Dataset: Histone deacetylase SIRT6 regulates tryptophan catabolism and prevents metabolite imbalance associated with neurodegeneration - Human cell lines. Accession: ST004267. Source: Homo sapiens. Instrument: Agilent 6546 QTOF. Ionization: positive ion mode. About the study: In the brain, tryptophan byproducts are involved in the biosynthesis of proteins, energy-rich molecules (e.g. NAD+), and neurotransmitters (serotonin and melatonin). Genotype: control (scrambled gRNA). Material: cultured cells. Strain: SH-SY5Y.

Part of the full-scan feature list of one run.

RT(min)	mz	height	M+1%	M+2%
9.18	987.161	1.8e4	-	-
9.18	885.947	1.8e4	-	-
9.18	987.017	1.5e4	-	-
9.18	993.992	1.5e4	63	-
9.18	992.876	1.4e4	-	-
9.18	995.112	1.4e4	-	-
9.18	988.212	1.4e4	72	-
9.20	269.136	3.0e4	-	-
9.20	989.181	1.9e4	-	-
9.20	942.200	1.6e4	-	-
9.20	318.300	1.5e4	-	-
9.20	267.120	1.5e4	-	-
9.22	207.159	6.3e4	-	-
9.22	224.185	4.0e4	-	-
9.22	986.501	1.6e4	-	-
9.24	238.141	6.1e4	-	-
9.24	987.071	1.5e4	-	-
9.24	253.141	1.4e4	-	-
9.28	186.221	1.2e5	-	-
9.28	138.906	1.4e4	-	-
9.32	872.994	1.5e4	-	-
9.32	863.900	1.5e4	-	-
9.34	309.055	8.9e4	-	-
9.34	299.026	7.0e4	-	-
9.34	264.144	5.4e4	-	-
9.34	149.533	4.7e4	-	-
9.36	500.088	1.0e5	27	-
9.36	955.206	7.0e4	-	-
9.36	160.042	5.2e4	-	-
9.36	558.047	3.5e4	-	-
9.38	202.216	2.4e4	-	-
9.38	986.258	2.1e4	-	-
9.38	281.135	1.6e4	-	-
9.38	199.095	1.4e4	-	-
9.41	205.060	9.8e4	-	-
9.41	332.242	7.8e4	-	-
9.41	183.078	6.1e4	-	-
9.45	179.104	3.0e4	-	-
9.45	991.060	1.6e4	-	-
9.47	288.216	8.0e4	-	-
9.47	941.345	1.6e4	67	-
9.49	185.116	1.1e5	-	-
9.49	167.106	4.6e4	-	-
9.49	900.500	2.2e4	-	-
9.51	669.203	2.5e4	-	-
9.51	991.245	1.9e4	-	-
9.53	130.122	1.2e5	-	-
9.53	297.090	2.7e4	-	-
9.55	171.138	1.9e4	-	-
9.57	991.185	1.5e4	-	-
9.63	179.106	7.6e4	-	-
9.66	221.114	1.5e4	-	-
9.68	452.184	2.7e4	-	-
9.70	328.193	1.2e5	21	-
9.76	389.250	3.6e4	-	-
9.78	986.449	1.6e4	-	-
9.80	252.156	6.0e4	-	-
9.80	230.175	4.4e4	-	-
9.82	988.709	1.6e4	-	-
9.89	307.111	1.8e4	-	-
9.91	202.216	6.9e4	-	-
9.95	315.177	5.2e4	-	-
9.95	269.135	2.6e4	-	-
9.97	163.075	4.4e4	-	-
9.99	243.156	2.3e4	-	-
10.05	357.087	6.1e4	-	-
10.05	221.114	1.7e4	-	-
10.05	287.183	1.7e4	-	-
10.07	542.252	2.0e4	-	-
10.07	907.053	1.4e4	110	-
10.09	382.258	5.5e4	-	-
10.12	455.117	1.1e5	45	-
10.12	326.178	7.5e4	22	-
10.12	223.141	4.5e4	-	-
10.12	909.226	2.7e4	52	-
10.14	201.159	3.3e4	-	-
10.14	144.138	1.9e4	-	-
10.20	207.543	8.8e4	21	-
10.20	216.529	8.4e4	23	-
10.20	466.199	7.7e4	25	-
10.20	735.149	6.8e4	-	-
10.20	456.179	6.4e4	26	-
10.20	474.166	6.4e4	27	-
10.20	424.153	5.6e4	-	-
10.20	220.067	5.3e4	42	-
10.20	452.184	4.4e4	-	-
10.20	228.056	4.1e4	-	-
10.20	217.527	4.0e4	-	-
10.20	481.174	3.2e4	-	-
10.22	379.069	1.1e5	21	-
10.22	895.011	1.6e4	-	-
10.24	437.028	3.1e4	-	-
10.24	255.156	2.6e4	-	-
10.26	191.104	5.3e4	-	-
10.30	687.214	6.1e4	-	-
10.30	360.274	4.4e4	-	-
10.30	169.122	1.9e4	-	-
10.30	941.384	1.6e4	-	-
10.32	550.161	7.7e4	-	-
10.32	907.722	1.6e4	-	-
